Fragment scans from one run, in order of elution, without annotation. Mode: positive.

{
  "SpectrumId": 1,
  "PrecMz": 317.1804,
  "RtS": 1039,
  "data": [[299.2578, 29], [197.1765, 6], [195.1793, 15], [194.1576, 13], [193.1517, 6], [121.0561, 3], [119.0654, 28], [118.0120, 100], [117.0008, 81]]
}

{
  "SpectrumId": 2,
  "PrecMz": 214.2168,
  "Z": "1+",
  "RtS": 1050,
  "data": [[197.1711, 74], [196.0714, 100], [178.2061, 22], [169.1511, 51], [158.8212, 15], [157.8808, 54], [139.1508, 25], [127.9775, 11], [86.0487, 7], [72.0902, 9]]
}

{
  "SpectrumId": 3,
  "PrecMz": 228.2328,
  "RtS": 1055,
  "data": [[210.2424, 100], [193.1970, 88], [192.2242, 20], [187.0719, 8], [184.9646, 14], [175.1953, 22], [166.0958, 11], [155.1752, 8], [154.1408, 13], [111.0880, 9]]
}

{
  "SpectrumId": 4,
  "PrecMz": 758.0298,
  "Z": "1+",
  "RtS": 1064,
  "data": [[739.6296, 45], [719.8354, 42], [714.0774, 43], [639.6163, 43], [627.5805, 34], [503.0769, 60], [341.0991, 40], [340.0799, 46], [281.0336, 61], [184.0851, 100]]
}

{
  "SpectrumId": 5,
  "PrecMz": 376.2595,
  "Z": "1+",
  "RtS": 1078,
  "data": [[358.4157, 100], [350.2039, 7], [341.1239, 12], [329.6853, 9], [316.8914, 16], [302.2369, 8], [293.2093, 14], [275.1701, 10], [257.2194, 8], [250.2449, 11]]
}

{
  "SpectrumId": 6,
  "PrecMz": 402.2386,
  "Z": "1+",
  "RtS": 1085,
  "data": [[402.2388, 100], [338.0534, 2], [318.1831, 6], [316.9898, 2], [283.2629, 17], [245.1473, 2], [167.0862, 2], [151.9609, 2], [148.9888, 2]]
}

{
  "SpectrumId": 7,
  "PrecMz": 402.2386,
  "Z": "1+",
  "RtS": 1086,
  "data": [[393.8246, 31], [385.3026, 100], [384.1153, 97], [370.2987, 17], [357.2993, 40], [347.2365, 15], [339.2419, 56], [331.3776, 18], [321.3621, 15], [283.2523, 63]]
}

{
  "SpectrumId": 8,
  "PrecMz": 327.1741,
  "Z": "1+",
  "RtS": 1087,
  "data": [[309.2889, 100], [271.1999, 25], [251.0356, 79], [249.1530, 52], [223.0707, 23], [221.1441, 33], [207.1159, 18], [183.0650, 33], [142.9870, 17], [105.0100, 31]]
}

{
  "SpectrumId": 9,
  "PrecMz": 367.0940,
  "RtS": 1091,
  "data": [[349.2914, 82], [348.4274, 10], [340.0900, 26], [331.3656, 10], [311.2263, 19], [308.9793, 100], [307.2308, 16], [245.1376, 12], [241.1105, 20], [151.0575, 9]]
}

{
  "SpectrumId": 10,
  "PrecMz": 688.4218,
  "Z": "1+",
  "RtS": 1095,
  "data": [[671.4834, 100], [670.7952, 16], [567.3611, 39], [463.3722, 3]]
}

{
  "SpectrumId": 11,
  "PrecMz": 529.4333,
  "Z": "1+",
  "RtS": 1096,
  "data": [[520.8229, 9], [512.4524, 21], [511.4966, 37], [484.4323, 8], [471.4014, 100], [469.2976, 7], [403.2508, 43], [388.4712, 24], [309.2634, 16], [244.2232, 5]]
}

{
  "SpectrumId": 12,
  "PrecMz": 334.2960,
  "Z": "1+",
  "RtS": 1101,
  "data": [[316.3482, 64], [278.3085, 26], [252.2660, 16], [250.1116, 19], [238.2617, 16], [232.9289, 17], [212.2169, 20], [131.0505, 100], [113.1454, 64], [83.0974, 16]]
}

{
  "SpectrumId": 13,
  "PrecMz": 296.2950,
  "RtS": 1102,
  "data": [[279.3425, 100], [260.2749, 45], [254.1725, 36], [238.2133, 35], [236.2322, 34], [219.1885, 44], [212.1904, 88], [211.1611, 31], [170.1689, 40], [125.1144, 31]]
}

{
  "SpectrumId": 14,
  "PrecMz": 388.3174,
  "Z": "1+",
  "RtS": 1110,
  "data": [[371.2244, 100], [370.2306, 54], [353.2926, 18], [352.1286, 15], [347.1939, 10], [343.2621, 20], [332.3262, 13], [331.2933, 10], [328.1379, 10], [325.3299, 14]]
}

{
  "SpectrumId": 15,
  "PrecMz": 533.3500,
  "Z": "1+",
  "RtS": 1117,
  "data": [[525.2825, 29], [516.4570, 40], [515.5608, 100], [475.5555, 19], [473.3943, 39], [470.3986, 27], [434.1857, 19], [407.4594, 27], [313.2116, 34], [193.1838, 19]]
}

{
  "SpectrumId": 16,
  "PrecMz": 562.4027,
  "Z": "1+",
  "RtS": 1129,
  "data": [[545.4679, 100], [544.3779, 55], [527.4290, 36], [521.5114, 32], [518.4089, 39], [517.4511, 75], [504.5050, 53], [499.1528, 50], [362.2751, 49], [150.0163, 32]]
}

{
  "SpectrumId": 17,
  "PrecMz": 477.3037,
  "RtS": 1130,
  "data": [[365.1781, 100], [364.1758, 64], [363.1721, 10], [309.1153, 50], [308.1129, 51], [307.1093, 15], [253.0532, 6], [252.0505, 14], [251.0482, 7], [102.1276, 45]]
}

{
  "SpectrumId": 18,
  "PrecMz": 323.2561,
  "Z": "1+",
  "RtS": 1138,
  "data": [[305.2245, 100], [287.3294, 18], [268.2328, 11], [267.2314, 10], [265.1905, 13], [263.1520, 10], [259.2841, 7], [211.1265, 8], [123.0928, 8], [97.0591, 9]]
}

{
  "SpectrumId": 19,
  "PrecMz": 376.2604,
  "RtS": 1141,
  "data": [[367.9038, 25], [359.3103, 61], [358.4024, 100], [357.3114, 19], [348.4217, 19], [316.1024, 27], [293.2708, 27], [258.7589, 10], [247.1054, 11], [124.0079, 13]]
}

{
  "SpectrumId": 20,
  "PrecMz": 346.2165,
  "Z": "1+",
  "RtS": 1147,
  "data": [[328.3395, 22], [311.2508, 64], [290.2926, 4], [283.2953, 6], [243.2802, 4], [233.0920, 11], [208.0879, 4], [207.0051, 100], [148.1927, 3]]
}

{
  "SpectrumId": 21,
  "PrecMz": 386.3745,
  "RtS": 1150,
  "data": [[368.4460, 38], [351.3537, 13], [341.1949, 10], [330.2566, 7], [328.3829, 100], [326.2790, 7], [325.3680, 6], [304.2260, 5], [283.2490, 12], [260.0835, 5]]
}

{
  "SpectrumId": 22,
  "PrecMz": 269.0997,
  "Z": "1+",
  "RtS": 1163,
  "data": [[251.2253, 100], [213.1420, 5], [193.2072, 5], [179.2029, 6], [149.1583, 10], [141.1233, 5], [137.1673, 6], [125.1398, 6], [123.0741, 8], [109.1357, 6]]
}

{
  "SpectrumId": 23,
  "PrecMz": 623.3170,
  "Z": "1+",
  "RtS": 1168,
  "data": [[606.3561, 17], [605.3633, 38], [579.4539, 14], [565.8302, 17], [518.0637, 12], [505.8561, 11], [504.1595, 12], [443.3031, 100], [435.0994, 12], [283.1649, 15]]
}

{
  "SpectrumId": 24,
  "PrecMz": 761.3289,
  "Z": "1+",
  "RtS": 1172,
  "data": [[752.7153, 16], [743.6437, 29], [702.8333, 8], [658.3345, 10], [576.5410, 9], [575.1075, 7], [481.3680, 6], [463.8618, 7], [185.2032, 16], [183.9975, 100]]
}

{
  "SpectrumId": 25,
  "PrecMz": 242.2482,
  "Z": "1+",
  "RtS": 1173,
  "data": [[225.2005, 28], [224.1760, 100], [219.1059, 14], [214.2102, 10], [206.2279, 19], [200.0089, 24], [196.2357, 10], [183.9493, 26], [181.2024, 30], [104.0537, 16]]
}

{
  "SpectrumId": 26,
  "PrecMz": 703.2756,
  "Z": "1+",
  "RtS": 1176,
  "data": [[695.1555, 12], [686.6563, 59], [685.6091, 100], [618.3332, 13], [617.3325, 98], [503.4498, 8], [469.3517, 24], [383.1787, 16], [235.0665, 37], [199.1167, 8]]
}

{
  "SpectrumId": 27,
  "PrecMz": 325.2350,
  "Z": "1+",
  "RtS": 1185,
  "data": [[307.3295, 100], [298.3152, 55], [289.3055, 24], [284.2945, 7], [267.2129, 13], [265.1679, 8], [255.2281, 7], [249.0908, 7], [181.1595, 7], [165.0875, 7]]
}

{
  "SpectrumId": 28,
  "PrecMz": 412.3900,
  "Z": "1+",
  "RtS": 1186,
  "data": [[404.0531, 20], [403.2547, 17], [395.4369, 100], [376.4518, 16], [366.6751, 37], [352.4233, 22], [301.2477, 17], [290.3153, 14], [283.3464, 19], [233.2186, 15]]
}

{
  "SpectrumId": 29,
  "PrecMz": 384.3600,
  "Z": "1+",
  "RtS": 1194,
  "data": [[304.7563, 34], [282.7750, 34], [272.0683, 100], [206.0920, 33], [184.0006, 33], [156.1609, 29], [124.0971, 32], [116.9219, 33]]
}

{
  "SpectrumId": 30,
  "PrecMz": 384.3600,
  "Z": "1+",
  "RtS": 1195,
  "data": [[367.4132, 100], [349.3329, 28], [337.2614, 14], [327.2788, 16], [326.2380, 17], [324.1325, 37], [285.0457, 19], [273.1481, 64], [272.1652, 84], [260.2605, 15]]
}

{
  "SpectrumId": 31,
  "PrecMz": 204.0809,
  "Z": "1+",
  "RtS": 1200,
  "data": [[204.0805, 100], [177.0701, 1], [143.1625, 1]]
}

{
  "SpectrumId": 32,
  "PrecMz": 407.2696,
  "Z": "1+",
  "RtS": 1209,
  "data": [[390.3757, 16], [389.4418, 100], [349.2097, 25], [305.2997, 13], [301.3343, 8], [291.3014, 9], [285.2086, 10], [257.2883, 9], [239.2090, 22], [133.0080, 10]]
}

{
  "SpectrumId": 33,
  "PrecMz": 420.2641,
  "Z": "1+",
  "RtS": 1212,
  "data": [[403.3260, 54], [402.3065, 100], [388.4556, 17], [378.4402, 8], [375.3594, 24], [374.2652, 11], [360.1687, 20], [357.3607, 9], [343.1133, 11], [307.2780, 9]]
}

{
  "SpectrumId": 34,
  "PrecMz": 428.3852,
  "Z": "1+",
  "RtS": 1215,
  "data": [[411.2878, 58], [410.3322, 26], [383.2909, 52], [370.8196, 19], [365.2733, 24], [359.0420, 19], [341.0091, 100], [318.9570, 50], [316.2982, 15], [270.2441, 20]]
}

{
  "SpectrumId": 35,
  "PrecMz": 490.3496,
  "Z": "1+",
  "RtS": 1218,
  "data": [[482.3596, 10], [481.5591, 17], [473.3983, 100], [472.4631, 49], [454.3766, 10], [432.3332, 26], [413.4748, 21], [403.1929, 13], [301.2579, 23], [213.1490, 27]]
}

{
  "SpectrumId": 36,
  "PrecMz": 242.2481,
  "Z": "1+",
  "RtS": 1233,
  "data": [[225.1874, 100], [206.2073, 16], [197.8148, 7], [189.2389, 30], [182.9952, 5], [182.1112, 4], [172.1495, 4], [169.1163, 4], [157.0054, 3], [150.1343, 4]]
}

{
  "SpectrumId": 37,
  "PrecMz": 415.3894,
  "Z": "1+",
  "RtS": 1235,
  "data": [[398.2432, 7], [397.3632, 30], [352.4109, 100], [336.3531, 41], [335.3595, 33], [327.1335, 10], [296.3399, 7], [212.1320, 20], [210.2407, 17], [142.0931, 15]]
}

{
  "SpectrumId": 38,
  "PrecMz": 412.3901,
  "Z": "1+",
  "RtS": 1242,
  "data": [[412.3874, 24], [344.0326, 25], [328.0816, 94], [301.1411, 51], [301.1086, 31], [242.0947, 100], [172.0667, 24], [128.9536, 57], [121.0959, 26], [91.0541, 39]]
}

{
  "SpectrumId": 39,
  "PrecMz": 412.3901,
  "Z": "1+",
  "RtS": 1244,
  "data": [[403.4131, 25], [395.3518, 100], [394.4451, 53], [370.1777, 28], [367.3744, 22], [352.3792, 24], [349.4027, 34], [335.2084, 13], [309.2360, 15], [301.2011, 20]]
}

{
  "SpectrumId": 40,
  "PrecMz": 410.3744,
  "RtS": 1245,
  "data": [[393.2715, 25], [392.3487, 37], [369.1264, 16], [368.3240, 5], [365.2959, 8], [352.3823, 17], [351.2377, 5], [350.3578, 100], [348.4100, 9], [147.9729, 5]]
}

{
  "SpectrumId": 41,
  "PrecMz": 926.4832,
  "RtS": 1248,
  "data": [[909.6085, 95], [891.4971, 89], [873.6122, 34], [759.5145, 100], [741.6459, 58], [609.4576, 31], [569.3638, 29], [475.3167, 48], [419.2792, 32], [325.2823, 28]]
}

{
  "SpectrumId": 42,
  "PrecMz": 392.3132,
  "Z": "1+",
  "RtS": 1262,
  "data": [[375.3881, 5], [374.3507, 56], [280.1784, 6], [262.1848, 100], [261.2077, 8], [250.1406, 18], [236.1147, 6], [233.1599, 8], [192.1080, 4], [164.0606, 5]]
}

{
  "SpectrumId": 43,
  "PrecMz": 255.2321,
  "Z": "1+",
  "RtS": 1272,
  "data": [[255.2354, 100], [237.2224, 8], [229.2512, 5], [219.2096, 10], [209.1900, 5], [149.1312, 5], [135.1164, 8], [123.1160, 7], [109.1006, 9], [97.1021, 6]]
}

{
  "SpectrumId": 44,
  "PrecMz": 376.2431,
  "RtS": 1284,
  "data": [[359.3107, 16], [358.3477, 54], [348.3801, 6], [341.4038, 7], [303.1982, 6], [302.2968, 10], [247.1378, 100], [246.2051, 12], [208.0338, 12], [109.1021, 6]]
}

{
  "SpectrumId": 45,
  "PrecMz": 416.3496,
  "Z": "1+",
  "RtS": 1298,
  "data": [[408.1520, 16], [399.3921, 100], [398.4032, 59], [381.3787, 14], [372.3138, 15], [371.3637, 24], [356.2950, 17], [353.3723, 23], [297.2773, 15], [228.1524, 16]]
}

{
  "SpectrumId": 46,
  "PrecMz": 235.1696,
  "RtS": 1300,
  "data": [[217.2345, 67], [192.9344, 12], [189.0822, 12], [179.0808, 21], [175.0927, 11], [165.0420, 23], [151.1530, 28], [137.1015, 15], [118.0080, 100], [109.1060, 12]]
}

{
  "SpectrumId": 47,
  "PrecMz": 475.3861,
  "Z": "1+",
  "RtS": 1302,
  "data": [[448.1085, 45], [438.1240, 42], [419.2261, 100], [407.8355, 43], [407.3410, 37], [363.2736, 84], [321.2805, 48], [278.9552, 36], [199.9938, 40]]
}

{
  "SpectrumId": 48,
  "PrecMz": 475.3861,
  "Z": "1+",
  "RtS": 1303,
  "data": [[466.3569, 19], [459.4420, 19], [458.3953, 18], [457.3909, 100], [439.4320, 17], [430.0870, 10], [419.2856, 80], [415.1839, 10], [363.3861, 26], [321.3214, 10]]
}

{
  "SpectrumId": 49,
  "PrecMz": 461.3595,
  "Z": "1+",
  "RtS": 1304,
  "data": [[461.3646, 100], [443.3516, 10], [418.2417, 42], [348.2853, 9], [225.2116, 8], [195.8872, 7], [185.9494, 8], [176.9930, 10], [114.9261, 8], [111.0213, 8]]
}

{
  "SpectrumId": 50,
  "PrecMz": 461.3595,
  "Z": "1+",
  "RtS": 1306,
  "data": [[452.9687, 16], [444.3029, 33], [443.3271, 100], [419.2079, 20], [418.3920, 49], [405.2827, 19], [401.2395, 30], [399.3603, 17], [349.3211, 14], [345.2017, 21]]
}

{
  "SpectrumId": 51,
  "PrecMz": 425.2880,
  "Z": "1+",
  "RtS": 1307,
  "data": [[408.3644, 93], [407.4103, 100], [369.2795, 15], [367.1804, 22], [365.2510, 53], [351.3825, 15], [347.1649, 15], [303.2613, 12], [295.2659, 22], [293.2131, 15]]
}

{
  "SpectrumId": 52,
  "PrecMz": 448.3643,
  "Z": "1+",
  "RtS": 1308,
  "data": [[432.1975, 6], [431.3526, 16], [430.4575, 13], [403.8982, 3], [403.2374, 62], [371.1792, 14], [328.2274, 4], [308.3204, 4], [290.0595, 4], [171.0336, 100]]
}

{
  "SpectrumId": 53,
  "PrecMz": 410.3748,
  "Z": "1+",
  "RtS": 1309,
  "data": [[393.3324, 89], [392.3354, 99], [375.4087, 16], [374.4343, 26], [369.2644, 18], [352.4219, 24], [350.3975, 100], [326.0739, 25], [325.0075, 19], [130.0916, 91]]
}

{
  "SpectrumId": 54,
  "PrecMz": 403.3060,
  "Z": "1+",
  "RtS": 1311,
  "data": [[284.2667, 100], [283.2630, 79], [149.0599, 3]]
}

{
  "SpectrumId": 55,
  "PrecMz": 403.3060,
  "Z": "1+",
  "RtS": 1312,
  "data": [[386.2029, 7], [385.3195, 33], [361.3129, 5], [347.2838, 5], [343.2322, 7], [329.1555, 28], [284.2487, 100], [283.2474, 100], [244.1703, 15], [171.1142, 12]]
}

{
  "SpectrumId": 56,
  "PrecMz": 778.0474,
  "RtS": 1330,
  "data": [[770.1407, 9], [769.3361, 100], [761.6021, 8], [760.6460, 8], [742.5781, 9], [725.5403, 10], [719.6383, 13], [657.1942, 22], [654.7768, 10], [229.8356, 8]]
}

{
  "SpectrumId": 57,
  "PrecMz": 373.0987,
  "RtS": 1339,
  "data": [[357.0917, 100], [356.1226, 6], [355.3172, 13], [354.4161, 4], [328.3932, 7], [310.3636, 5], [283.2670, 6], [247.1521, 6], [233.2076, 4]]
}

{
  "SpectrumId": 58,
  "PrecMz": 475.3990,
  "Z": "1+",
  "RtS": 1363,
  "data": [[461.4552, 6], [460.4367, 20], [457.5214, 5], [419.3530, 6], [403.4340, 7], [364.3110, 12], [363.3138, 100], [322.3781, 4], [321.3160, 22], [209.1100, 5]]
}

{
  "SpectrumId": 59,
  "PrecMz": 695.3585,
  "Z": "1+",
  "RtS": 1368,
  "data": [[686.8547, 85], [678.6575, 100], [677.4689, 90], [660.8179, 44], [639.4058, 55], [637.5682, 50], [634.6936, 34], [619.5323, 32], [597.7038, 33], [557.5823, 55]]
}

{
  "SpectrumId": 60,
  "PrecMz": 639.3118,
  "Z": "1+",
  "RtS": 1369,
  "data": [[639.3113, 15], [583.2487, 100], [582.2455, 22], [527.1865, 30], [526.1841, 13], [395.0920, 7], [394.0898, 8], [393.0863, 5]]
}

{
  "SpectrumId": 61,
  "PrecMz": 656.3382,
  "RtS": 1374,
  "data": [[639.4058, 100], [638.6086, 11], [611.5289, 25]]
}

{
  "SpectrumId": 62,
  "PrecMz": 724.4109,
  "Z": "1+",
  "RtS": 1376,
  "data": [[716.3320, 100], [707.6400, 53], [706.6537, 85], [705.6937, 33], [690.6135, 45], [675.6775, 37], [667.3695, 33], [664.6924, 38], [659.5873, 31], [591.2197, 31]]
}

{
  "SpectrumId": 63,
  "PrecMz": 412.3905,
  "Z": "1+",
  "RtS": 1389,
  "data": [[395.3156, 38], [394.3810, 93], [376.3468, 100], [370.1834, 22], [367.2203, 17], [354.2861, 33], [239.0139, 28], [227.0761, 22], [220.9953, 21], [140.9656, 24]]
}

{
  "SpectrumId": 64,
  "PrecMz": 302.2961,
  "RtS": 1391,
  "data": [[285.2249, 18], [284.2719, 20], [219.0741, 13], [201.0738, 100]]
}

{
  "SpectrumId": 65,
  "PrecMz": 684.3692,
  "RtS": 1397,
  "data": [[639.3107, 100], [638.3099, 9], [583.2483, 69], [582.2451, 25], [569.4027, 11], [429.0906, 6], [359.0266, 6], [355.0710, 5]]
}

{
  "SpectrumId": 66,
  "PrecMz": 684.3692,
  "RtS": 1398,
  "data": [[667.5046, 5], [639.4109, 100], [638.3970, 12], [569.6334, 5], [429.1699, 10]]
}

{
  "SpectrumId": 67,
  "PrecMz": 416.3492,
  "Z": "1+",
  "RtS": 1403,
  "data": [[346.9737, 12], [345.9760, 16], [344.9761, 9], [328.9646, 7], [327.9643, 8], [326.9654, 6], [303.3437, 4], [297.2789, 18], [283.2631, 100], [229.0493, 4]]
}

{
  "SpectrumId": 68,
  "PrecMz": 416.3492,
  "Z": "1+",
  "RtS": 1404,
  "data": [[399.3878, 88], [398.4073, 100], [381.3227, 29], [371.4334, 21], [355.8931, 20], [353.2976, 25], [328.3030, 12], [305.2060, 14], [297.3715, 31], [284.2703, 16]]
}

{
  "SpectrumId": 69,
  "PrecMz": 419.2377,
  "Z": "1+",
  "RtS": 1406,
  "data": [[401.2769, 11], [363.1730, 7], [297.1546, 100], [221.0934, 47], [219.1187, 7], [193.0349, 21], [116.9836, 33]]
}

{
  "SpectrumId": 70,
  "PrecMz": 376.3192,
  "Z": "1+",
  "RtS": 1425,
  "data": [[376.3213, 100], [359.2644, 9], [358.2996, 15], [331.2109, 29], [302.3452, 6], [156.0449, 6], [130.9413, 94], [113.0808, 25], [85.0596, 6], [82.9646, 13]]
}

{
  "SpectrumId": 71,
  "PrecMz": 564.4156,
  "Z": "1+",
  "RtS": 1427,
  "data": [[547.3570, 8], [546.4456, 6], [509.3568, 8], [508.3528, 43], [481.4477, 21], [480.3760, 100]]
}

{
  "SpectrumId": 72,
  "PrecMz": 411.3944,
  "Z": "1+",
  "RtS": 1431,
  "data": [[394.3848, 74], [393.3651, 100], [366.2376, 10], [355.2605, 10], [353.1833, 13], [351.2734, 15], [337.1933, 6], [313.2686, 6], [299.2184, 19], [295.0345, 6]]
}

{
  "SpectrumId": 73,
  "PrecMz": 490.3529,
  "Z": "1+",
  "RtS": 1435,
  "data": [[482.5277, 3], [481.6938, 11], [473.4276, 100], [472.4820, 25], [445.3957, 11], [434.3412, 9], [406.3521, 4], [347.2219, 25]]
}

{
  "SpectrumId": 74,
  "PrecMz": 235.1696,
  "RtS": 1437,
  "data": [[217.2396, 93], [193.1508, 23], [189.1408, 5], [179.0710, 11], [177.2195, 15], [175.1919, 12], [165.1528, 14], [151.1867, 21], [137.1627, 12], [118.0937, 100]]
}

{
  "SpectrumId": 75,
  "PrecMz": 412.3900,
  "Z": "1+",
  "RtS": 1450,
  "data": [[396.2921, 10], [395.3057, 49], [368.3632, 8], [367.3561, 16], [357.3681, 10], [355.3052, 12], [353.4310, 100], [352.4240, 9], [335.2922, 21], [301.0864, 11]]
}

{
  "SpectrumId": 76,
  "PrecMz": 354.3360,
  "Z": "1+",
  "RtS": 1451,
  "data": [[338.2888, 100], [337.3517, 48], [320.2971, 40], [302.2888, 6], [267.0752, 5], [111.0531, 3]]
}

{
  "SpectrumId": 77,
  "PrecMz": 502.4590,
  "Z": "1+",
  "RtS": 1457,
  "data": [[485.4796, 4], [391.4392, 5], [390.3835, 100], [389.3996, 8], [363.3696, 38], [251.1909, 4], [140.0895, 6]]
}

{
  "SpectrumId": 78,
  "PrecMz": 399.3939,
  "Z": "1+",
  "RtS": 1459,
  "data": [[382.3636, 8], [381.3346, 32], [354.3840, 60], [343.2358, 8], [339.3186, 7], [299.1357, 100], [283.2997, 5], [273.2186, 5], [255.1338, 14], [199.1172, 12]]
}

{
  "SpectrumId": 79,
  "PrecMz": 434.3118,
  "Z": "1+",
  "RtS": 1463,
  "data": [[399.2531, 18], [376.3182, 20], [352.3184, 15], [280.2996, 100], [272.0088, 14], [242.9651, 14], [188.8724, 13], [184.0737, 29], [124.9999, 24], [98.9839, 89]]
}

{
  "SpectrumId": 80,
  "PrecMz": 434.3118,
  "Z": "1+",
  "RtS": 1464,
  "data": [[418.1163, 15], [417.2649, 100], [416.2521, 93], [399.3067, 59], [389.3419, 35], [378.0521, 15], [376.3604, 84], [325.0431, 22], [322.9326, 89], [280.2654, 37]]
}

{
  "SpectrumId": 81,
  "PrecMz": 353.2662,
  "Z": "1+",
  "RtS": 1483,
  "data": [[335.3163, 100], [275.3159, 34], [193.1548, 81], [191.1150, 59], [165.1967, 42], [151.0784, 96], [137.0385, 43], [123.0547, 68], [109.0280, 68], [95.0372, 36]]
}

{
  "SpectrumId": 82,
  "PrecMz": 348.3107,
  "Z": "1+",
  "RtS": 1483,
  "data": [[325.3045, 80], [284.7571, 97], [280.7900, 89], [232.0575, 85], [220.8330, 87], [185.8840, 71], [151.8244, 93], [133.0869, 100]]
}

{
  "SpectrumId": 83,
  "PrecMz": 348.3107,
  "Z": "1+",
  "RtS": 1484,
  "data": [[340.3383, 12], [332.1606, 12], [331.2975, 28], [330.3862, 21], [304.0703, 13], [303.1355, 22], [286.3423, 26], [152.2012, 69], [151.0909, 100], [126.9933, 14]]
}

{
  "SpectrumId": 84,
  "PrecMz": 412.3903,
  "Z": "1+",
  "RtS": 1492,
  "data": [[403.1962, 16], [395.3994, 95], [371.2855, 23], [367.2720, 38], [356.3220, 16], [354.3502, 17], [353.4122, 30], [352.4137, 100], [310.3346, 15], [301.2625, 25]]
}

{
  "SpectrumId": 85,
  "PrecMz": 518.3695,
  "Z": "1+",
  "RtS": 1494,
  "data": [[501.4136, 95], [500.5325, 35], [490.4709, 6], [473.2667, 14], [459.3282, 8], [455.3297, 10], [441.3170, 14], [375.2851, 10], [301.1443, 69], [255.2043, 100]]
}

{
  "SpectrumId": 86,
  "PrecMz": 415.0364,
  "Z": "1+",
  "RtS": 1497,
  "data": [[415.0365, 62], [398.3091, 7], [355.2276, 14], [354.1723, 5], [344.9765, 100], [326.9662, 51], [313.2049, 14], [311.2928, 15], [295.1949, 31], [207.0862, 5]]
}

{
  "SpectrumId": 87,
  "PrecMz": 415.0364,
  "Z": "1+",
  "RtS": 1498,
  "data": [[398.4677, 8], [397.3392, 55], [396.4242, 25], [369.3798, 9], [359.0900, 19], [356.3612, 13], [355.2947, 100], [344.9789, 10], [328.1141, 9], [327.1769, 35]]
}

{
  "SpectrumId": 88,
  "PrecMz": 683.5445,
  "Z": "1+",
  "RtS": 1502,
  "data": [[666.3284, 34], [665.6713, 26], [648.7474, 14], [647.7285, 59], [627.4382, 25], [625.5543, 39], [607.7384, 100], [547.5905, 14], [429.2190, 42], [427.3137, 34]]
}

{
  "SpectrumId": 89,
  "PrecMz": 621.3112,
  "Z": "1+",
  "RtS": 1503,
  "data": [[621.3096, 100], [566.2494, 1], [565.2477, 11], [513.1572, 1], [433.1547, 2]]
}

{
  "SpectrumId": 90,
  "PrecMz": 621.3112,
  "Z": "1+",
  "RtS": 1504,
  "data": [[613.2544, 8], [603.5970, 28], [602.7310, 12], [566.3903, 35], [565.3055, 100], [563.4813, 10], [561.6554, 12], [556.4631, 7], [508.5153, 7], [342.3103, 7]]
}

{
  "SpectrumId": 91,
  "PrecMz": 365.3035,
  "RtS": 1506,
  "data": [[348.3842, 32], [347.3232, 100], [329.3555, 12], [319.3466, 11], [307.3231, 19], [305.3151, 11], [243.1906, 11], [207.1802, 11], [123.0492, 11], [97.0223, 20]]
}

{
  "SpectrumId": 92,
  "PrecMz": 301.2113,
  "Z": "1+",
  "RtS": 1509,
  "data": [[284.3303, 61], [283.3474, 91], [258.2715, 28], [245.2188, 100], [240.2393, 80], [231.1427, 32], [227.2191, 36], [179.1918, 27], [173.1840, 33], [135.0956, 50]]
}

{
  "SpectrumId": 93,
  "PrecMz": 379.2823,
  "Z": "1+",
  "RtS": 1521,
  "data": [[362.2662, 12], [361.3892, 85], [337.3713, 9], [334.3431, 100], [333.3304, 9], [323.2630, 13], [320.3872, 6], [319.2712, 33], [305.3804, 5], [257.1660, 5]]
}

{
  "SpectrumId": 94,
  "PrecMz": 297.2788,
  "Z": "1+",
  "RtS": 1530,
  "data": [[279.3115, 100], [265.2569, 48], [261.3056, 27], [227.2336, 18], [219.1609, 33], [213.1474, 22], [199.2499, 30], [185.0772, 16], [181.0847, 16], [171.1172, 18]]
}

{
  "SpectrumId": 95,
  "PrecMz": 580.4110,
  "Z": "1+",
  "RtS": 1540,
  "data": [[563.5596, 8], [562.4593, 24], [525.3129, 6], [524.4471, 20], [497.4445, 9], [496.4301, 100], [301.3641, 8]]
}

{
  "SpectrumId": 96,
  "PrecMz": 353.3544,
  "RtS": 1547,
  "data": [[336.3523, 12], [335.3356, 100], [295.2512, 11], [193.0958, 14], [191.2166, 7], [167.0545, 7], [165.1579, 10], [151.1502, 13], [123.0971, 8], [109.0971, 7]]
}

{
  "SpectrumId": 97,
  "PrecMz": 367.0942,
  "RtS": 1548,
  "data": [[349.2690, 100], [340.1670, 23], [331.3354, 18], [311.2829, 46], [309.0488, 85], [307.2478, 14], [205.1855, 11], [193.2062, 15], [151.1432, 12], [123.0349, 34]]
}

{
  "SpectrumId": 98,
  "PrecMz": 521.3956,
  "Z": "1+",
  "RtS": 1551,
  "data": [[504.3977, 82], [503.4355, 100], [485.2956, 16], [476.3508, 13], [475.4324, 11], [463.4482, 28], [461.2777, 61], [447.3401, 17], [433.5140, 12], [421.4222, 12]]
}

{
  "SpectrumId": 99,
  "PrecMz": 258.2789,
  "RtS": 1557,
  "data": [[258.2817, 57], [241.1494, 100], [240.2422, 77], [235.0553, 8], [217.2002, 8], [200.0658, 7], [198.1830, 10], [159.1468, 15], [149.0329, 10], [90.0117, 13]]
}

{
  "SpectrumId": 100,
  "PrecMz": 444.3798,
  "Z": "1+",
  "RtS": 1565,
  "data": [[429.2729, 23], [427.3623, 64], [426.3677, 100], [399.4220, 38], [386.3473, 14], [385.6553, 16], [384.2219, 27], [381.4465, 18], [358.9789, 15], [301.3249, 20]]
}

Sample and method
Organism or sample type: Homo sapiens
Mass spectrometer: LTQ Orbitrap Velos
Study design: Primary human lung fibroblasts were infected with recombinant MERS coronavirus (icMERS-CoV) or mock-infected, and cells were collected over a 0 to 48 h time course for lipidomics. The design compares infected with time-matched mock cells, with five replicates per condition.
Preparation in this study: MPLEx chloroform/methanol extraction of cells; lipid (organic) phase dried and analysed by LC-MS/MS on an LTQ Orbitrap Velos, HSS T3 column, positive mode.
Method: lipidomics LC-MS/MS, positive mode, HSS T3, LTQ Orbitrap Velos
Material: primary lung fibroblasts
Treatment: icMERS-CoV infection
Time: 12 h
Study: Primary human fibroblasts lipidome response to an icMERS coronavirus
